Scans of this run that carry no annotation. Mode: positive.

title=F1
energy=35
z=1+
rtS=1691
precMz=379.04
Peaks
310.99 100
310.05 36
//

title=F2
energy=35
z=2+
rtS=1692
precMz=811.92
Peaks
736.75 100
737.35 96
680.92 60
680.18 54
788.71 32
738.00 32
1165.58 25
666.31 15
722.86 14
1166.53 13
723.60 12
667.02 12
1066.46 10
802.29 10
1164.62 10
793.65 10
1223.55 9
1222.64 9
728.12 9
794.46 8
995.42 7
1067.45 7
//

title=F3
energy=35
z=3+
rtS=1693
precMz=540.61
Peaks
378.23 100
522.35 88
459.24 84
276.24 65
480.86 59
527.91 58
184.20 57
682.87 42
442.67 40
679.80 36
469.71 33
263.22 29
278.16 28
494.95 24
197.36 21
379.07 17
749.75 17
241.29 15
428.05 15
1136.75 12
288.24 10
//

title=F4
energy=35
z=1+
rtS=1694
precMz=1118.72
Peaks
1068.46 100
1100.50 31
1077.90 28
710.14 16
1102.11 15
//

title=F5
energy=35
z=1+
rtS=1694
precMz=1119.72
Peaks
810.87 100
1075.76 81
863.31 61
1020.84 57
943.95 37
1060.92 34
926.07 34
650.46 28
1055.34 25
633.26 19
850.12 19
954.33 14
993.79 12
947.01 7
939.33 7
//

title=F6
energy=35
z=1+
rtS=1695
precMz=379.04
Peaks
310.95 100
310.05 38
//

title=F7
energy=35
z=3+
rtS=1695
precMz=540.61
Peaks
736.49 100
523.01 57
509.30 49
447.96 35
449.90 30
410.14 30
555.42 25
276.17 23
463.22 21
315.27 20
370.86 20
496.78 19
511.89 16
451.00 14
327.38 14
504.41 11
274.31 11
415.20 10
309.80 10
499.01 8
273.41 8
442.50 8
//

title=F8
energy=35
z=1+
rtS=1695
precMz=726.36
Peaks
627.76 100
708.31 62
434.37 38
613.43 33
609.25 27
707.27 26
614.44 25
658.01 22
671.63 20
452.95 19
355.26 19
608.43 19
606.83 18
637.94 15
395.35 15
709.59 15
245.38 14
596.46 12
610.16 12
552.16 12
291.30 11
331.21 10
//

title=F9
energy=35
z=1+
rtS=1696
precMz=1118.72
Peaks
456.53 100
830.75 63
1064.35 36
541.56 33
810.67 20
794.36 13
//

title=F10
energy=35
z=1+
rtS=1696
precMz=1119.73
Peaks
1044.67 100
1098.48 82
1101.48 22
920.29 11
1084.05 9
795.39 7
529.47 7
711.35 3
//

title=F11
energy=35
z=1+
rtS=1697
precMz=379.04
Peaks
310.96 100
309.99 33
//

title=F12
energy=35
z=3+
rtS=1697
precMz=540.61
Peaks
522.39 100
736.32 67
497.77 46
523.30 45
326.36 41
439.67 32
383.71 31
509.36 26
532.58 24
919.11 23
327.45 20
204.36 18
475.40 18
500.69 17
261.45 13
463.08 13
367.20 11
470.06 10
397.62 8
502.90 8
393.42 7
183.24 7
//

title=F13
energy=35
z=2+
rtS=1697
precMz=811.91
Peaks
736.79 100
680.27 48
737.52 40
788.55 26
681.02 19
1165.56 18
723.05 16
666.74 14
793.74 10
1066.51 8
802.20 8
1164.53 8
1222.59 7
728.17 5
1166.55 5
995.47 4
1065.47 4
794.51 4
1221.67 3
1223.60 3
1067.47 3
665.86 3
//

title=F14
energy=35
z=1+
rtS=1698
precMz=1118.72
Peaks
956.30 100
1100.82 85
500.89 79
1090.32 73
665.35 65
826.84 52
1006.60 36
777.72 34
1068.78 27
735.51 24
794.22 20
542.51 17
987.68 17
//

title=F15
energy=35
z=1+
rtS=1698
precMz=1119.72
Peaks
989.99 100
668.80 95
1074.96 91
1006.58 48
811.32 44
724.91 37
929.81 31
//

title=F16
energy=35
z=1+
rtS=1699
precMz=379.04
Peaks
310.96 100
310.02 40
//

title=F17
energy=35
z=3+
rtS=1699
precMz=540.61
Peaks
527.96 100
736.56 55
310.17 52
189.46 52
407.17 51
377.22 50
511.57 48
993.59 37
536.11 37
521.74 35
327.39 33
522.47 32
413.40 29
265.04 29
707.58 24
508.02 23
512.45 23
868.70 17
483.04 17
300.18 17
495.19 14
523.14 13
//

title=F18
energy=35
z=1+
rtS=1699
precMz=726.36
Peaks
627.29 100
644.17 65
708.17 55
379.44 55
609.24 49
623.15 47
584.50 39
331.38 30
317.26 28
614.31 26
247.32 26
522.65 25
596.63 24
287.63 23
679.37 23
628.22 18
546.10 17
660.94 13
650.32 12
613.40 12
460.23 12
680.19 11
//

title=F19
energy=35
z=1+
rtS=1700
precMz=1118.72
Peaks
1008.81 100
1069.66 92
1095.63 81
866.10 69
1118.88 63
1100.87 38
1084.30 28
809.81 22
//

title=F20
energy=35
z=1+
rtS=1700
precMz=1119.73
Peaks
1087.15 100
751.45 33
440.88 32
837.43 19
955.51 17
588.36 16
604.28 16
1101.52 14
1009.75 14
643.47 13
1091.73 11
1092.53 11
957.15 8
795.98 7
735.42 7
397.22 4
553.45 3
//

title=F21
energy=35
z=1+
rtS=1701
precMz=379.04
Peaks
310.96 100
309.99 34
//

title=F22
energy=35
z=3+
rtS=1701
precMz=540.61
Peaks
479.70 100
313.23 97
491.37 76
523.02 70
522.16 62
378.18 61
736.57 58
411.23 49
509.87 41
320.27 37
397.84 37
526.02 36
317.33 36
274.14 35
472.08 30
609.26 28
307.09 28
481.04 28
387.23 26
274.92 26
494.02 24
495.74 17
//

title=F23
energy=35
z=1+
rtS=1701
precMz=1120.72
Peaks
990.00 100
1007.40 97
1010.64 32
1077.76 29
1093.40 29
689.63 27
642.29 27
948.68 25
964.66 25
870.34 24
789.75 20
1008.01 16
1102.47 15
558.43 15
1094.12 14
890.11 13
577.32 13
909.26 13
878.12 11
756.00 11
659.68 10
854.54 10
//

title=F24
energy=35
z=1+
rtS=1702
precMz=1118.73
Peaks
847.45 100
1074.33 56
565.34 32
1101.67 31
1040.81 31
536.68 17
440.02 12
//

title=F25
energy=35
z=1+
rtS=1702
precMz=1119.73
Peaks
810.12 100
823.51 76
944.12 67
841.44 61
895.47 56
861.15 41
957.23 31
683.94 26
675.84 25
962.68 24
850.35 18
1075.41 17
1091.40 17
732.49 13
863.41 13
987.94 11
//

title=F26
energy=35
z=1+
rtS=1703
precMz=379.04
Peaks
310.97 100
310.00 30
//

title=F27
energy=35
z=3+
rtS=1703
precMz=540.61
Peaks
736.38 100
737.12 39
491.63 30
509.90 22
523.10 16
350.89 11
283.52 11
366.93 10
425.39 10
626.30 8
326.85 6
480.99 6
533.43 6
703.21 5
439.17 5
483.84 5
498.06 4
271.27 4
211.36 4
241.08 3
1164.55 3
382.27 3
//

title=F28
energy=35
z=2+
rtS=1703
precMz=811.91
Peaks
737.06 100
680.25 37
681.03 21
1165.60 12
789.04 12
666.53 11
738.02 9
794.15 8
1166.62 8
723.43 8
788.33 8
722.81 7
802.25 6
1222.50 5
1066.57 5
1164.57 5
728.12 4
1223.49 4
793.33 4
308.14 3
995.43 3
665.87 3
//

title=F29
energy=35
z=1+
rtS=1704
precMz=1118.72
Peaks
1054.79 100
1095.43 68
1100.68 27
857.30 25
956.50 17
938.48 14
631.98 11
1102.39 10
1024.46 6
//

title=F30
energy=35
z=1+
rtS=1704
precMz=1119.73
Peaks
763.72 100
1079.39 97
656.27 81
788.61 79
1099.96 68
628.40 48
777.57 46
834.68 43
498.73 42
957.62 40
1085.49 37
980.28 27
1089.70 23
665.63 18
1091.53 17
1107.78 17
//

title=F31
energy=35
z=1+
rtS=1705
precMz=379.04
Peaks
310.96 100
310.00 27
//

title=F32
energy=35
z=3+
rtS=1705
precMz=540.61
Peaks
494.87 100
736.40 49
459.11 46
449.46 39
505.35 39
474.73 36
522.33 33
379.21 33
411.38 32
809.50 32
483.35 31
498.16 29
291.96 27
363.40 25
481.70 24
401.05 24
523.90 19
442.42 12
327.41 11
471.80 11
333.32 9
//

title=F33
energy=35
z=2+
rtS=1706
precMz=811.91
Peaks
736.75 100
680.43 73
737.46 66
1165.55 21
723.01 20
788.40 15
666.24 15
789.15 13
1164.53 11
793.60 11
802.27 10
1166.56 10
1066.49 8
1222.62 8
666.96 6
794.56 5
1223.55 5
681.50 5
995.40 5
728.53 4
1065.46 4
308.15 3
//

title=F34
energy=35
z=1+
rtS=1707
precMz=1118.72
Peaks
919.37 100
1088.02 72
776.52 52
938.51 48
1008.90 46
920.53 44
1020.30 41
956.46 31
965.32 28
473.42 23
//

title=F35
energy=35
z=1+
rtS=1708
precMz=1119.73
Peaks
867.59 100
837.30 38
918.84 26
795.37 21
1101.44 21
833.86 19
1061.66 18
1055.25 16
966.77 12
925.54 8
957.41 5
//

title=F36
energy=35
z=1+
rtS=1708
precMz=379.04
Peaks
311.00 100
310.00 31
//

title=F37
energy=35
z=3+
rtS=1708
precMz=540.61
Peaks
736.25 100
736.98 68
491.40 23
509.73 11
497.96 10
679.98 9
497.17 9
349.90 8
582.67 8
525.60 8
504.31 7
456.14 6
523.14 6
812.24 5
482.50 5
453.40 4
532.32 4
464.13 3
626.27 3
738.73 3
369.23 3
351.07 3
//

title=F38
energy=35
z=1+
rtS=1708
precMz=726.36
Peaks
627.37 100
708.43 48
609.33 48
371.17 29
578.45 27
694.25 24
332.90 21
663.24 19
606.83 18
571.71 17
600.91 17
596.15 15
667.80 14
567.50 14
535.01 13
282.12 13
445.47 10
689.05 10
623.61 9
355.06 8
680.72 8
702.79 8
//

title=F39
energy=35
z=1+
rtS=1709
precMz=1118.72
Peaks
1100.54 100
1101.26 94
485.99 73
986.80 71
536.92 64
1020.06 45
//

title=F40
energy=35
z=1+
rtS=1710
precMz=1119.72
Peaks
1055.52 100
1039.66 99
599.64 84
687.08 77
1092.88 61
1103.76 56
810.34 48
763.15 35
935.60 33
566.47 33
962.83 23
//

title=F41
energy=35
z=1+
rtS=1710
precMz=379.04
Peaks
310.95 100
309.97 30
//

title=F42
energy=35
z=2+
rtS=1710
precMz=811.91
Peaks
736.78 100
737.54 50
680.23 46
788.50 24
681.05 21
1165.59 20
666.34 13
722.83 12
794.04 10
1166.57 9
802.20 9
1164.55 8
723.60 8
1222.61 8
1066.43 7
667.07 5
995.44 5
728.61 5
789.41 5
1065.51 5
1221.79 4
793.38 4
//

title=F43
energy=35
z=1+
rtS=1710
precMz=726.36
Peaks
609.32 100
627.44 45
708.13 42
680.21 19
608.40 17
628.66 17
465.34 14
563.51 11
553.84 10
707.26 10
613.38 10
689.92 8
640.23 8
709.60 8
703.74 8
455.22 7
429.99 7
557.35 6
474.48 6
330.20 6
347.47 5
614.49 5
//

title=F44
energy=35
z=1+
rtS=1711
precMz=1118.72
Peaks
1100.55 100
955.91 48
890.35 33
858.61 31
602.13 28
558.25 14
845.44 13
607.48 11
490.31 7
724.27 5
//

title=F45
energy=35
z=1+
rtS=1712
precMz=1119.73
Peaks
1085.40 100
711.34 81
1091.79 67
354.31 54
922.27 28
1086.14 27
1054.90 25
689.23 21
795.31 14
1098.64 14
//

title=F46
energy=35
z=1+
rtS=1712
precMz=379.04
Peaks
310.97 100
310.03 35
//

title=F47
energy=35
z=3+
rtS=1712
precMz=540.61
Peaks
406.23 100
521.76 65
522.48 43
341.27 42
808.56 31
504.31 28
471.98 28
497.54 28
387.47 27
727.95 27
555.18 24
492.21 23
494.80 21
431.48 20
524.36 19
313.27 16
736.25 15
473.16 14
404.94 13
395.39 13
309.88 13
499.67 13
//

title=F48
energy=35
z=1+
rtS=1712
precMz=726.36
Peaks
627.38 100
708.08 31
528.98 29
613.40 27
371.06 27
413.79 23
596.34 22
563.95 20
609.53 19
487.54 16
644.89 13
563.19 13
533.44 12
707.35 11
689.35 11
711.18 9
614.46 8
459.48 7
545.81 7
228.35 7
585.39 7
536.61 7
//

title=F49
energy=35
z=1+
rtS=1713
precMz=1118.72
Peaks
838.59 100
1091.51 41
1021.79 24
602.25 21
918.39 14
845.26 14
1100.60 13
//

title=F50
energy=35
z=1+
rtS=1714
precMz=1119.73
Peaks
939.18 100
1016.34 49
1031.70 42
733.32 38
882.77 34
1062.92 31
795.55 27
1037.19 25
1083.30 22
589.75 19
623.48 11
//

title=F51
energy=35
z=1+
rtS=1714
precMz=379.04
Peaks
310.98 100
310.00 31
//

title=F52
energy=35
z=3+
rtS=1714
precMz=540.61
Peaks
736.56 100
357.31 33
497.78 24
379.23 24
360.31 19
300.56 18
366.46 15
372.44 12
461.85 11
159.91 10
364.68 10
423.12 8
522.13 8
340.62 7
432.00 7
428.53 6
524.28 6
509.23 4
494.80 2
//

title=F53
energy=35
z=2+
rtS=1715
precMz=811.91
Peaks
736.79 100
737.53 73
680.23 44
681.02 38
723.11 21
1165.59 21
788.97 20
666.65 17
788.34 15
1166.62 13
793.75 12
1223.67 10
1066.56 10
802.29 9
1164.54 9
1222.61 8
794.61 7
1067.58 6
723.96 5
728.42 5
1065.54 4
1221.71 4
//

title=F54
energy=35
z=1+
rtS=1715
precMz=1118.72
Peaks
1037.87 100
1101.11 64
647.11 37
794.42 14
//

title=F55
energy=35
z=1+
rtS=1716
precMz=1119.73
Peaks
1056.81 100
1101.21 91
1092.62 83
623.96 72
962.52 65
1072.49 63
751.14 53
861.27 52
894.63 40
742.09 39
985.42 29
849.48 19
//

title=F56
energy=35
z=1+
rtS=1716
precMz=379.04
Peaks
310.96 100
309.97 30
//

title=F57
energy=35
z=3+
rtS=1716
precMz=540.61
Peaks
736.49 100
491.41 51
317.44 38
490.31 33
523.50 33
625.69 30
498.51 26
573.73 22
494.13 20
521.27 20
468.00 20
480.76 19
553.13 19
951.66 18
476.12 17
396.88 17
373.86 17
1358.92 16
508.20 15
163.12 14
361.35 13
427.05 12
//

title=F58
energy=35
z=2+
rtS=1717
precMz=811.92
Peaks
736.98 100
680.26 37
681.00 16
788.35 13
1165.55 11
789.10 10
722.78 9
666.25 8
793.83 8
1164.66 7
738.01 6
1166.55 6
1066.46 5
802.21 5
1222.57 5
728.08 4
723.47 4
667.06 4
1223.53 3
1065.51 3
995.45 3
1067.47 2
//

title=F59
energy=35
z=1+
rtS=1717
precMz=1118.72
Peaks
840.31 100
679.16 83
854.15 77
1045.65 55
920.42 34
891.40 20
1018.64 18
795.23 13
//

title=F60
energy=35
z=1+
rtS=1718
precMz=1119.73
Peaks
999.87 100
1095.24 60
967.45 40
994.74 19
487.51 18
1066.23 15
1065.39 8
1021.29 5
//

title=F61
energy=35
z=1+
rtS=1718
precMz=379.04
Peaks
310.95 100
309.96 31
//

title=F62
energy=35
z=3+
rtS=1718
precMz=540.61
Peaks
528.57 100
523.33 60
491.27 59
510.41 58
379.29 48
215.13 46
310.19 38
418.98 26
511.33 25
429.36 24
435.03 18
159.20 18
430.41 18
521.98 18
369.16 18
409.49 16
626.37 12
341.43 9
//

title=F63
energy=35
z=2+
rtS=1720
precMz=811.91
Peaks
737.00 100
680.42 45
1165.63 13
788.35 12
666.25 9
793.64 8
737.98 8
789.04 7
1166.61 7
1164.74 6
722.77 6
1222.53 5
802.14 5
666.93 5
681.53 4
1066.53 4
728.03 4
723.55 4
794.53 3
1065.47 3
1067.54 2
995.45 2
//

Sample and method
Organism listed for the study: Brassica oleracea var. capitata
Mass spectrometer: LTQ-FT (Thermo Fisher Scientific)
Sample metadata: organism: Brassica oleracea var. capitata; cultivar: YR Seisyun; treatment: 6t compost; tissue: leaf
Data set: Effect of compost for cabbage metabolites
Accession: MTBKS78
